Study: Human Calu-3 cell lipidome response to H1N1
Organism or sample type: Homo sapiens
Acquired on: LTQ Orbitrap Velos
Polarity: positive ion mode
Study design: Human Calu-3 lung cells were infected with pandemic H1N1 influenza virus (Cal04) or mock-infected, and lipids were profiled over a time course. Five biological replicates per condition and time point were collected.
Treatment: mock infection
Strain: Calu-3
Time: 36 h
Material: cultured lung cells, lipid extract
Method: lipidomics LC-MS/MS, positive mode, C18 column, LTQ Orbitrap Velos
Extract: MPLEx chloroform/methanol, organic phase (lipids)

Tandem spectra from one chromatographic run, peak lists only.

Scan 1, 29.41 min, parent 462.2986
m/e	int
120.9820	9
137.0009	40
138.9927	13
162.0086	90
163.0038	25
178.0273	100
179.0350	53

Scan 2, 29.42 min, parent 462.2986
m/e	int
136.9151	20
161.9325	36
177.9444	100
178.9339	12

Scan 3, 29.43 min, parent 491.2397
m/e	int
208.9834	5
223.9779	10
224.9786	100
487.2085	12
489.2237	41
491.2391	61

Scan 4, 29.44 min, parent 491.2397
m/e	int
473.4514	5
486.3167	8
487.3055	8
488.2023	17
489.2248	100

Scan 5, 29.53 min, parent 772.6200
m/e	int
184.0904	56
487.2270	5
488.2499	8
554.1384	4
631.5083	8
700.3203	4
713.6082	31
726.3492	4
729.5894	10
740.4987	4
754.4717	16
755.6256	100

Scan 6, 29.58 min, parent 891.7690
m/e	int
488.1206	6
491.2862	42
523.1005	6
606.4672	13
607.4037	33
608.2709	10
631.5464	10
635.4012	7
657.8620	6
693.4780	6
713.2767	6
718.7020	6
725.2930	6
728.4178	11
747.2426	8
780.5753	10
788.6152	7
804.6121	56
805.4775	8
806.6989	6
831.4496	15
832.5699	50
834.5767	7
855.6101	16
859.5677	13
863.6239	6
873.5233	100
874.8584	36

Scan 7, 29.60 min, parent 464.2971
m/e	int
122.9801	7
138.9990	37
140.9909	9
162.0089	4
164.0068	80
165.0020	18
178.0273	6
180.0255	100
181.0333	47

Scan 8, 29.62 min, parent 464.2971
m/e	int
138.9066	17
163.9074	38
177.9779	5
179.0535	7
179.9336	100
180.9119	10
310.3560	7
406.2245	5
407.2316	6
408.1355	7
422.2868	7
446.3347	23
447.3147	9

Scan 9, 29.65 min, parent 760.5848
m/e	int
184.0103	100
575.5192	4
617.4049	7
742.4589	11
743.5911	28

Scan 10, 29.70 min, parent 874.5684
m/e	int
509.3805	11
568.2987	11
575.6556	7
589.2807	9
590.2543	20
621.2939	7
656.2290	14
689.7404	100
691.1195	9
712.3433	11
728.4290	11
733.5726	14
786.5569	7
787.4624	22
788.7078	11
794.1825	16
802.8302	8
814.5754	17
815.6648	34
832.9982	9
838.4919	13
840.1426	9
843.0388	9
850.9006	8
855.4990	16
856.7593	63
857.8339	16
872.0690	8

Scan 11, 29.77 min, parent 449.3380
m/e	int
141.9774	12
151.0144	16
234.9863	11
243.0318	91
271.1827	19
283.2105	17
289.8793	33
293.2729	11
294.1275	12
301.2995	13
331.9518	9
337.1852	35
359.2819	23
375.1753	13
389.2505	100
391.3023	14
393.1402	18
403.3432	35
404.1724	20
405.2791	26
406.3566	10
408.2439	32
413.2969	9
414.4000	10
417.2246	33
421.2174	15
431.3509	91
432.3034	54

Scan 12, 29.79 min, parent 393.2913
m/e	int
149.0231	96
150.0265	100
151.0277	38
155.0098	6
167.0333	7
168.0369	4
217.0180	19
393.2963	16

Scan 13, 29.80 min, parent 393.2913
m/e	int
113.1263	21
148.9734	48
149.9804	51
151.0716	29
154.9776	6
167.0397	11
167.9996	14
169.0062	10
261.1639	5
262.1881	17
263.1393	27
279.1404	22
280.1340	67
281.1367	100
351.1527	5
352.2485	6
375.3358	24
376.3001	5

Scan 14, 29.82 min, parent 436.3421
m/e	int
98.9842	100
124.9998	68
128.0705	7
149.0231	8
184.0732	68
210.9495	11
349.1968	6
392.2500	4

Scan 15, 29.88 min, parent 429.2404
m/e	int
98.9843	100
208.9529	51
318.9220	9
341.0161	7
359.0277	6

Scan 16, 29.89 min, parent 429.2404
m/e	int
208.9190	11
318.8383	100
319.9305	9
340.9268	19
369.2360	6
370.8356	4
411.1867	22

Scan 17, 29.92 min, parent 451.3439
m/e	int
174.1104	10
206.1588	8
213.1640	11
234.0926	7
245.0944	28
257.2242	9
306.1154	8
333.2132	14
339.2054	14
347.3247	11
363.3149	7
367.1408	11
370.9006	11
375.1899	10
378.2365	7
388.1825	8
391.3091	20
395.2104	20
403.3651	11
407.2574	8
408.2526	8
410.3031	9
415.4272	14
433.2842	100
434.2283	90
435.1303	24
438.8657	8
442.5212	22

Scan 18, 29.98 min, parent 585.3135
m/e	int
194.9780	17
199.1303	4
297.1510	4
300.9909	21
314.0350	8
315.0489	4
329.2069	4
371.1690	4
439.4501	6
443.4128	11
461.4154	68
462.1208	4
503.9961	6
511.8801	5
523.7367	17
524.5834	14
525.3802	17
527.4183	8
538.4850	7
540.6837	4
541.3925	6
542.7200	13
549.3067	14
553.5917	7
567.1644	100
568.2134	47
576.1843	23
578.5670	8

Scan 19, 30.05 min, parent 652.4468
m/e	int
184.0727	10
184.9631	20
198.9787	8
367.1654	4
367.2798	4
368.2825	10
369.1820	100
385.2910	10
386.2928	21

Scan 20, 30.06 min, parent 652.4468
m/e	int
184.9582	8
226.9059	18
231.1996	15
254.9856	15
268.9263	8
285.2593	8
323.3539	10
325.0814	8
367.2733	39
368.2215	19
369.1778	45
396.3279	12
443.2615	10
464.4552	8
510.5103	8
540.9511	9
542.3615	8
547.2705	13
591.5663	13
592.5118	100
597.0849	14
606.6066	14
610.4320	17
622.5759	11
623.2263	18
630.2863	9
634.2873	33
635.3430	8

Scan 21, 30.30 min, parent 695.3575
m/e	int
184.0468	21
329.3071	100
339.2343	19
397.2698	17
411.1644	24
441.5386	18
523.4775	20
563.8116	19
571.4857	34
595.3205	13
607.8246	13
610.1332	18
611.1589	19
634.3663	33
635.6503	36
636.3141	15
637.4305	14
639.4157	33
651.4789	12
652.3494	12
652.9742	14
659.5297	36
660.8414	13
665.2071	12
669.5297	18
677.3703	100
678.3436	13
686.5051	19

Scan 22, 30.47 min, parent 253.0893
m/e	int
123.0891	5
151.0872	4
169.0512	4
175.0477	12
177.0623	12
192.9150	40
194.0972	4
194.9809	63
197.1279	4
207.2243	8
209.0320	5
211.0638	100
217.2150	15
225.1655	6
235.2009	90
236.2623	6

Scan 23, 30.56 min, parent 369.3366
m/e	int
85.0071	22
135.1266	6
147.1373	6
161.1010	6
175.2202	5
203.1881	8
205.1877	7
215.1052	8
233.0996	8
243.2527	17
253.1664	5
259.2431	5
267.1960	17
273.3062	6
281.1243	15
285.1655	20
287.1881	12
308.9157	10
309.7407	5
311.0860	9
313.1737	14
323.3269	5
325.1911	6
327.1310	100
337.0969	5
339.2751	6
351.2505	42
352.2423	10

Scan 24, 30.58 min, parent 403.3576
m/e	int
191.1678	11
205.9321	6
211.1629	11
224.8152	8
255.1958	7
259.0242	10
269.1530	7
271.2548	7
273.3023	18
283.2043	25
291.2656	7
319.3964	7
323.2300	15
340.2834	7
341.8872	9
343.1589	54
345.1194	12
346.2347	7
347.2132	8
353.3005	13
357.3683	9
359.0415	9
360.9616	22
367.3316	24
371.3207	21
375.1953	13
385.3064	100
386.1513	29

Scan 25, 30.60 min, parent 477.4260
m/e	int
322.3465	17
323.3502	100

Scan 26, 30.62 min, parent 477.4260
m/e	int
195.0934	5
225.0139	18
225.8282	6
270.9766	6
277.1489	6
278.2009	6
322.8256	5
324.2870	36
329.2140	6
373.2702	7
395.3715	7
403.3010	9
414.1295	5
417.1111	26
419.4276	23
431.3163	7
432.2748	7
433.2273	10
434.3848	6
435.2142	8
436.1264	12
441.4321	50
442.2281	8
445.3158	11
458.7612	16
459.4963	100
460.3514	72
468.7495	9

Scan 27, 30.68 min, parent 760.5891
m/e	int
183.9810	84
219.0739	19
220.1494	7
505.2078	4
575.5235	5
617.4528	42
742.5884	22
743.5582	100

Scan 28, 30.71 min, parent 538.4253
m/e	int
104.1071	100
167.9796	10
184.0731	20
322.9146	5
419.8521	14
477.2714	13
478.8655	12
538.4213	45

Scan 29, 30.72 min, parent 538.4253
m/e	int
167.9567	12
281.0462	7
283.0344	8
419.8995	6
477.2871	100
479.6793	5
505.1793	24
520.3618	26
521.1493	68
522.0022	4

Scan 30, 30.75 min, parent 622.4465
m/e	int
184.0528	100
319.0845	5
385.9994	7
434.4188	8
460.9261	4
490.1772	4
491.2836	5
496.3781	4
522.5249	8
546.1178	6
551.1919	4
561.2534	6
562.5308	5
563.2820	5
566.2101	20
578.6311	5
586.2186	11
587.3431	5
591.3023	7
592.4007	15
596.3567	4
604.3132	40
605.2334	20

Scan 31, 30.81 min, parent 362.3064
m/e	int
109.1331	5
147.1280	6
161.1707	5
175.1081	6
189.0612	11
203.1683	7
209.1329	4
217.1676	4
249.1814	5
261.1930	5
263.1667	9
275.2415	5
285.1758	6
295.2486	7
303.2759	6
313.2836	15
345.2433	100

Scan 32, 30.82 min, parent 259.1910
m/e	int
67.0960	10
121.0402	11
128.9192	81
143.0492	18
147.0386	36
198.7877	23
214.9977	31
216.9636	28
227.1934	25
240.9240	100
242.0273	11

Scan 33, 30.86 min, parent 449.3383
m/e	int
157.0363	6
196.1737	4
221.9978	5
239.1644	4
242.9763	13
260.0708	6
292.2977	7
330.9148	8
339.0514	8
349.1925	12
361.3265	11
364.9295	21
367.1321	8
373.0046	10
375.4207	8
389.1480	51
390.1721	5
393.1716	5
406.8823	28
408.2092	13
413.3425	7
414.3261	7
416.8613	6
421.7876	9
431.2969	100
432.2858	31
433.0881	10
439.9952	23

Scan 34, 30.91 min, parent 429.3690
m/e	int
98.9841	100
208.9527	49
318.9214	8
341.0195	4
359.0284	10

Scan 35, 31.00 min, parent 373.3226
m/e	int
133.1068	8
157.0835	12
187.0515	94
215.1246	6
227.1187	20
231.2254	6
236.9415	11
242.1104	12
245.2706	6
247.1944	17
250.9398	10
257.0601	8
261.1799	22
263.0793	12
265.0696	10
284.2448	16
313.0876	22
313.9841	10
315.1161	21
317.0071	6
323.3427	7
327.1487	18
328.0465	17
328.9691	7
332.0171	11
345.0085	16
355.2360	100
357.0573	40

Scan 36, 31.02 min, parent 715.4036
m/e	int
547.2164	16
603.2786	100
659.3412	78
715.4041	58

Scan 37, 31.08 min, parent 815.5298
m/e	int
184.0830	43
219.1776	21
369.1484	16
454.3489	14
455.3752	23
479.1892	15
481.3154	13
505.2190	44
552.4399	14
612.2401	15
625.3469	17
648.6279	14
674.5983	21
675.4606	17
686.8253	28
709.4288	17
717.6263	70
728.6472	22
730.3073	23
755.6128	35
756.7312	24
757.4999	24
759.6556	14
767.4855	17
770.2416	20
771.9006	32
797.6454	100
798.6677	19

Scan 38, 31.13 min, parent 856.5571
m/e	int
183.9774	100
244.0496	13
362.0399	10
546.4567	12
592.4888	10
619.3463	10
637.2855	10
638.4729	39
670.4224	10
671.5568	40
676.5543	12
738.5576	12
758.6310	13
769.4740	73
771.5903	59
794.9680	11
796.4863	19
797.6008	29
798.4551	21
799.4851	20
800.4951	28
812.2914	24
813.3966	16
820.5316	32
824.6428	17
838.3264	70
839.4651	43
847.4427	11

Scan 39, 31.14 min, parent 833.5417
m/e	int
107.0491	68
163.1115	100
184.0728	29
213.0906	21
219.1739	84
380.1805	12
486.2224	29
498.2222	29
546.2624	5
592.2635	23

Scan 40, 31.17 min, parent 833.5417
m/e	int
592.3135	83
648.2867	100
704.3943	38
815.5632	5

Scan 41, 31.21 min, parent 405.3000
m/e	int
113.1202	8
127.1346	19
135.0841	3
149.0172	7
205.1598	4
247.1618	9
261.1172	23
265.1073	15
275.1464	15
279.1460	3
289.2803	3
293.1336	10
307.2619	3
319.1973	3
319.9631	3
323.3112	5
331.2647	3
338.0321	3
341.9442	3
342.9987	4
345.1155	16
346.9615	5
349.2054	4
361.1271	4
375.4229	4
387.2321	56
388.2527	10
405.2959	100

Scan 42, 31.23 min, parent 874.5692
m/e	int
184.0380	7
483.1591	8
506.3927	7
508.6630	7
590.1698	18
638.3852	8
689.7422	100
707.5570	8
716.3896	14
743.0530	7
750.6021	7
787.5176	40
788.3666	7
812.5737	8
813.7688	14
815.7085	18
816.4508	11
829.4291	7
830.4515	17
838.3716	21
839.1447	6
839.8691	6
845.5802	20
856.5475	89
857.5793	10
865.0026	12
865.8976	8
867.4171	7

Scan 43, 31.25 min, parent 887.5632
m/e	int
282.9948	9
623.3743	8
627.3770	100
628.0797	14
668.3535	12
669.3224	28
670.2870	11
729.9534	10
741.4968	9
743.4640	6
756.4985	7
800.4308	10
828.6023	19
830.4869	6
831.4283	31
834.4364	6
839.2262	6
843.2164	13
843.9835	6
845.2228	7
846.0966	8
853.1899	11
858.7781	10
862.2234	6
865.4026	6
869.1223	32
870.0023	13
877.8507	9

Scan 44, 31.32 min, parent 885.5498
m/e	int
131.0846	5
184.0729	100
185.0759	8
243.2082	6
257.2293	4
267.2114	10
285.2216	19
305.3363	5
315.1562	5
317.9747	4
341.2465	37
341.3042	35
374.0634	4
426.2116	4
471.2236	5
625.5187	19
649.7269	4
668.2880	6

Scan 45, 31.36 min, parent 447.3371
m/e	int
85.1135	11
99.1319	8
141.1695	51
187.0494	9
215.0504	13
228.1086	52
229.1746	56
241.0865	13
242.2627	15
245.2112	8
289.0897	100
307.2240	36
362.9766	6
367.1855	7
387.3058	18
389.0095	7
391.1497	66
392.0998	6
401.1717	6
402.2684	10
403.0172	6
403.9667	9
405.2273	12
411.4424	7
429.2534	66
430.0469	20
431.2961	15
432.3033	87

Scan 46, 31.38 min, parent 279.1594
m/e	int
145.1041	24
149.0740	100
150.1983	9
167.0435	53
167.9825	6
197.1570	8
203.0526	8
204.9448	41
217.1353	12
219.1245	55
223.1384	66
224.1251	24
233.1194	42
237.9652	4
243.2516	24
244.3019	31
249.9710	8
251.1116	32
261.1712	95
262.0264	19

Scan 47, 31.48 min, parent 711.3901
m/e	int
184.0511	43
411.3321	20
465.4245	17
565.1833	67
586.5989	18
591.7805	29
597.1555	37
608.1967	27
613.5466	29
624.7969	30
626.0845	25
639.4302	18
642.0939	25
650.8644	94
651.7247	34
653.3906	52
654.0653	21
655.9000	17
664.8413	41
667.2046	40
668.5598	24
680.3414	25
681.4106	75
683.5088	20
692.5583	46
693.2438	100
693.9141	39
702.4893	21

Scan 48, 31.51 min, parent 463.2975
m/e	int
184.0869	4
280.7755	4
310.1324	5
351.2764	9
358.9374	5
363.1876	5
378.0678	6
385.1107	4
403.2730	21
404.2357	7
405.1000	9
407.0946	51
417.3209	9
421.3415	9
427.3216	15
431.4479	5
435.1969	7
444.7240	15
445.3919	100
446.2543	28

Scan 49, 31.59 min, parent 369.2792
m/e	int
85.1092	15
135.1461	11
147.1334	15
149.1558	9
161.1700	25
175.1997	14
189.2221	14
201.1619	9
203.2011	17
215.2083	15
217.2295	10
219.2708	10
231.2281	8
233.2697	20
243.2105	36
257.1984	18
259.1893	38
273.2934	20
281.1148	19
287.2391	36
295.2386	10
309.2338	14
312.2027	9
313.2226	16
324.3255	79
325.1866	10
327.1017	100
351.3083	42

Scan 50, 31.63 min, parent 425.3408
m/e	int
220.2035	4
365.1011	8
367.2120	4
368.3318	16
369.2622	100
407.3396	28
408.2895	6
410.4731	5

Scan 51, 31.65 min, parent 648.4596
m/e	int
184.1040	89
246.9564	42
359.1152	18
392.2857	17
406.3802	19
423.3747	20
434.8654	51
468.7347	26
475.2969	30
509.0735	45
531.4557	28
532.1318	17
541.3914	29
543.8327	21
562.9313	31
563.9200	41
567.2028	23
573.3475	24
585.2552	28
586.1524	35
589.6279	16
591.3461	38
594.0595	21
612.3111	58
618.3324	76
629.8378	18
630.5983	100
631.5706	27
